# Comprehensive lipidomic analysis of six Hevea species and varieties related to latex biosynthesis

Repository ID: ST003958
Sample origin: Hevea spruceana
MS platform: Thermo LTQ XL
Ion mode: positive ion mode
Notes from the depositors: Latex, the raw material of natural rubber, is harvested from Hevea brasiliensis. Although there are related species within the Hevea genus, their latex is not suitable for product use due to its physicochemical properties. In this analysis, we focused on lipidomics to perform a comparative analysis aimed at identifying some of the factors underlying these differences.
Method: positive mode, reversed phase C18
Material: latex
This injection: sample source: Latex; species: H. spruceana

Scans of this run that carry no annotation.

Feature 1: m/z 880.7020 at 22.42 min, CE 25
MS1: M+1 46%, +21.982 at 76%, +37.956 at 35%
- {125.852, 72}
- {175.169, 69}
- {231.849, 76}
- {261.209, 81}
- {283.192, 67}
- {291.727, 88}
- {380.724, 90}
- {487.884, 84}
- {494.045, 82}
- {499.346, 82}
- {501.273, 100}
- {504.175, 88}
- {585.890, 93}
- {637.379, 70}

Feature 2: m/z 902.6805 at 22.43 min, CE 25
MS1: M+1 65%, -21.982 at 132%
- {107.908, 4}
- {149.872, 5}
- {223.846, 5}
- {299.081, 5}
- {494.681, 5}
- {902.679, 100}

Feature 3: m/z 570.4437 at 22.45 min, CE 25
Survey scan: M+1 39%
- {111.909, 3}
- {118.089, 3}
- {142.103, 3}
- {153.134, 3}
- {364.276, 11}
- {371.319, 3}
- {570.442, 100}

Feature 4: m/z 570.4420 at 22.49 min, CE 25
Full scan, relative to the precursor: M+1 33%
- {111.004, 4}
- {126.011, 3}
- {267.172, 4}
- {284.225, 3}
- {364.276, 13}
- {447.153, 4}
- {570.442, 100}

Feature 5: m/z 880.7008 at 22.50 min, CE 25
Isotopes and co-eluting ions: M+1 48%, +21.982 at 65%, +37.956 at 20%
- {101.122, 71}
- {116.945, 72}
- {141.820, 90}
- {172.030, 71}
- {298.944, 78}
- {302.801, 68}
- {313.834, 100}
- {332.678, 85}
- {461.120, 85}
- {502.259, 72}
- {513.138, 84}
- {589.678, 77}
- {611.478, 98}
- {756.847, 86}

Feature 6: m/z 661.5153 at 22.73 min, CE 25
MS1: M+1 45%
- {186.153, 36}
- {189.907, 41}
- {190.843, 44}
- {243.915, 42}
- {265.952, 47}
- {330.874, 43}
- {334.931, 44}
- {573.843, 42}
- {592.719, 47}
- {638.695, 40}
- {661.509, 100}

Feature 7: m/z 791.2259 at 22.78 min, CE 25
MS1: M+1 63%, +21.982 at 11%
- {104.022, 8}
- {113.034, 9}
- {121.028, 100}
- {128.004, 8}
- {165.936, 8}
- {205.108, 7}
- {213.054, 26}
- {228.054, 9}
- {229.873, 8}
- {282.940, 8}
- {444.807, 11}
- {457.502, 9}
- {459.312, 9}
- {506.901, 11}
- {521.716, 9}
- {608.102, 10}
- {789.228, 13}
- {791.223, 77}

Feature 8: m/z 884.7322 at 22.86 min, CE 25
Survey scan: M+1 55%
- {121.028, 100}
- {125.995, 17}
- {135.109, 22}
- {213.053, 84}
- {298.993, 19}
- {400.251, 19}
- {452.907, 23}
- {633.654, 19}
- {697.183, 29}
- {698.211, 24}
- {752.485, 23}
- {783.818, 19}
- {816.963, 18}

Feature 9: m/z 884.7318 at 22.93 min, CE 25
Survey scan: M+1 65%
- {115.060, 14}
- {116.074, 16}
- {121.028, 100}
- {132.173, 14}
- {146.111, 17}
- {213.054, 72}
- {273.214, 15}
- {288.820, 13}
- {293.332, 18}
- {303.758, 16}
- {320.927, 16}
- {497.906, 16}
- {555.926, 15}
- {558.070, 17}
- {618.527, 15}
- {697.190, 24}
- {862.179, 16}

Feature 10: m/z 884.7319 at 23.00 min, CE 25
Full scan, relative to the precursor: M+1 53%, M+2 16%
- {121.028, 100}
- {190.939, 15}
- {200.118, 16}
- {213.054, 78}
- {274.912, 18}
- {316.390, 19}
- {321.156, 15}
- {362.097, 17}
- {499.446, 21}
- {585.290, 17}
- {697.182, 38}

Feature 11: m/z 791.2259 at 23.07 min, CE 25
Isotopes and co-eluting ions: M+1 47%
- {121.028, 100}
- {213.054, 35}
- {248.235, 6}
- {263.867, 7}
- {275.855, 6}
- {289.275, 7}
- {347.229, 7}
- {406.871, 6}
- {438.943, 7}
- {502.659, 7}
- {662.137, 6}
- {789.209, 12}
- {789.610, 11}
- {791.225, 75}

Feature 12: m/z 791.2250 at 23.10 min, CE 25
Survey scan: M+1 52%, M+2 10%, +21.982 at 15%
- {117.916, 6}
- {121.028, 100}
- {213.054, 29}
- {283.864, 7}
- {321.789, 7}
- {325.655, 7}
- {327.922, 8}
- {392.006, 8}
- {458.830, 6}
- {477.797, 6}
- {646.559, 7}
- {652.656, 7}
- {697.182, 15}
- {698.173, 7}
- {773.183, 8}
- {789.213, 12}
- {789.616, 10}
- {791.224, 69}

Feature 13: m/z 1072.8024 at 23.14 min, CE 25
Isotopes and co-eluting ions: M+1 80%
- {144.953, 66}
- {178.921, 85}
- {227.999, 79}
- {301.729, 64}
- {337.273, 100}
- {342.059, 73}
- {500.593, 84}
- {654.866, 88}
- {788.073, 75}

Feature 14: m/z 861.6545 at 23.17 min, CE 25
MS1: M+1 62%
- {171.028, 4}
- {222.242, 4}
- {228.775, 3}
- {248.902, 3}
- {590.368, 4}
- {861.655, 100}

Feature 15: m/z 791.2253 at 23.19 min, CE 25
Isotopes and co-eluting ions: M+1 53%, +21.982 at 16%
- {112.108, 6}
- {114.093, 6}
- {121.028, 100}
- {149.104, 6}
- {154.159, 7}
- {196.068, 7}
- {213.054, 30}
- {224.209, 8}
- {258.758, 7}
- {403.441, 7}
- {414.879, 7}
- {473.298, 10}
- {604.143, 7}
- {605.466, 7}
- {686.971, 8}
- {697.184, 11}
- {789.207, 18}
- {791.225, 63}

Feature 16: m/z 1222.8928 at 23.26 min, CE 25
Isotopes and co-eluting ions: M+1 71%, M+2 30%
- {143.024, 54}
- {148.982, 55}
- {171.148, 61}
- {252.193, 66}
- {256.284, 56}
- {337.272, 91}
- {342.104, 71}
- {375.069, 54}
- {466.950, 56}
- {468.081, 61}
- {516.453, 66}
- {552.451, 55}
- {953.917, 67}
- {1063.869, 63}
- {1129.907, 100}
- {1204.639, 60}

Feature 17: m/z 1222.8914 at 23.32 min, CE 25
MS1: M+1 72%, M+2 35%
- {110.089, 6}
- {118.964, 7}
- {133.023, 6}
- {180.131, 6}
- {265.074, 6}
- {276.721, 6}
- {291.750, 6}
- {315.001, 6}
- {324.754, 7}
- {337.271, 16}
- {363.959, 6}
- {489.046, 6}
- {647.471, 100}
- {701.807, 7}
- {802.296, 7}
- {840.050, 6}
- {1095.515, 6}
- {1129.817, 10}

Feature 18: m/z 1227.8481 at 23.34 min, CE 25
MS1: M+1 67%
- {113.916, 6}
- {116.958, 9}
- {121.053, 7}
- {187.952, 7}
- {240.203, 7}
- {381.175, 7}
- {657.110, 9}
- {921.197, 8}
- {1129.920, 15}
- {1133.693, 8}
- {1227.844, 100}

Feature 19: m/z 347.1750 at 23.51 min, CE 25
- {118.007, 5}
- {124.066, 5}
- {133.122, 6}
- {175.932, 6}
- {235.052, 33}
- {237.085, 5}
- {250.782, 6}
- {291.114, 36}
- {295.109, 33}
- {303.833, 5}
- {347.177, 100}

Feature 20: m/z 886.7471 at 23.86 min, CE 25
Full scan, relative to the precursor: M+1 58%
- {213.057, 38}
- {236.008, 33}
- {236.022, 34}
- {259.714, 31}
- {572.693, 34}
- {647.467, 100}
- {680.900, 38}
- {819.595, 39}

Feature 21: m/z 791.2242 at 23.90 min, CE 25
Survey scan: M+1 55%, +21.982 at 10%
- {101.945, 5}
- {121.028, 100}
- {125.924, 5}
- {166.793, 5}
- {213.054, 39}
- {214.057, 8}
- {271.840, 6}
- {274.866, 6}
- {278.138, 6}
- {313.053, 6}
- {355.149, 6}
- {585.333, 6}
- {637.537, 7}
- {640.537, 7}
- {697.199, 11}
- {773.211, 7}
- {789.206, 20}
- {791.224, 66}

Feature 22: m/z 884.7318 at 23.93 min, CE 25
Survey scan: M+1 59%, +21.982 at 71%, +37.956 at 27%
- {121.028, 100}
- {124.144, 14}
- {143.177, 12}
- {177.914, 14}
- {183.101, 17}
- {213.054, 79}
- {243.307, 15}
- {314.932, 17}
- {397.380, 37}
- {470.340, 32}
- {494.564, 15}
- {598.159, 17}
- {697.190, 18}
- {835.700, 16}

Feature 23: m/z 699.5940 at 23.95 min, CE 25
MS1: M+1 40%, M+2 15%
- {105.000, 61}
- {111.117, 10}
- {121.028, 27}
- {122.032, 8}
- {147.047, 38}
- {152.163, 9}
- {155.071, 9}
- {165.058, 21}
- {260.321, 10}
- {342.016, 8}
- {349.333, 10}
- {357.281, 20}
- {429.305, 44}
- {495.056, 8}
- {647.479, 22}
- {651.306, 8}
- {695.529, 8}
- {699.593, 100}

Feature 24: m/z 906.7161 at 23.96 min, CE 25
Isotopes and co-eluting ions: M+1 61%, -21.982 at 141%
- {133.127, 2}
- {174.220, 2}
- {194.793, 2}
- {198.903, 2}
- {203.088, 3}
- {213.972, 2}
- {288.683, 2}
- {356.011, 2}
- {521.026, 3}
- {574.755, 2}
- {599.057, 2}
- {782.618, 2}
- {782.790, 3}
- {879.317, 2}
- {906.711, 100}

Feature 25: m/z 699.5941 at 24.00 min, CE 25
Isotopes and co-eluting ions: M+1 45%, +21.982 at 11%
- {105.000, 58}
- {111.117, 9}
- {113.855, 7}
- {121.028, 16}
- {123.010, 11}
- {125.132, 10}
- {129.036, 10}
- {147.047, 40}
- {165.058, 36}
- {270.863, 8}
- {310.288, 7}
- {325.872, 7}
- {345.837, 7}
- {346.735, 7}
- {357.282, 20}
- {429.303, 47}
- {430.303, 8}
- {699.595, 100}

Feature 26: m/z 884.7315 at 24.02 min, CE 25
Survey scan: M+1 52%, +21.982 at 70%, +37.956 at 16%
- {121.028, 92}
- {126.053, 20}
- {131.109, 20}
- {213.054, 100}
- {223.744, 20}
- {337.269, 19}
- {342.951, 19}
- {357.924, 21}
- {397.380, 22}
- {423.517, 19}
- {470.341, 36}
- {475.444, 22}
- {626.077, 18}
- {672.964, 17}
- {697.178, 44}
- {698.183, 28}

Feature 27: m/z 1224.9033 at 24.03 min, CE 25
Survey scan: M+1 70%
- {102.949, 21}
- {244.735, 24}
- {305.956, 23}
- {337.274, 82}
- {341.304, 74}
- {533.279, 27}
- {582.243, 26}
- {603.536, 100}
- {767.928, 30}
- {804.052, 24}
- {925.982, 25}
- {942.990, 27}
- {1084.294, 28}
- {1129.903, 41}

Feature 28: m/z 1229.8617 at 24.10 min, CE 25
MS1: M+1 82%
- {186.909, 3}
- {221.979, 4}
- {329.034, 3}
- {384.198, 3}
- {452.830, 3}
- {784.996, 3}
- {788.436, 3}
- {945.596, 6}
- {1119.241, 3}
- {1129.871, 5}
- {1142.097, 4}
- {1229.859, 100}

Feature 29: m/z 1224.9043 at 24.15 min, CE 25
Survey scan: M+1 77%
- {178.906, 60}
- {188.815, 74}
- {233.231, 58}
- {337.272, 96}
- {341.305, 99}
- {567.864, 56}
- {603.530, 100}
- {860.906, 64}
- {982.454, 60}
- {1086.181, 61}
- {1112.759, 61}
- {1129.881, 76}

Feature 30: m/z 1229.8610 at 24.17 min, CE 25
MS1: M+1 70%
- {102.104, 4}
- {173.884, 5}
- {246.020, 4}
- {257.137, 4}
- {268.931, 4}
- {308.905, 4}
- {345.696, 4}
- {385.072, 4}
- {405.152, 5}
- {500.068, 3}
- {500.109, 3}
- {612.156, 4}
- {717.552, 4}
- {777.738, 5}
- {905.266, 4}
- {1036.214, 4}
- {1129.892, 8}
- {1229.858, 100}
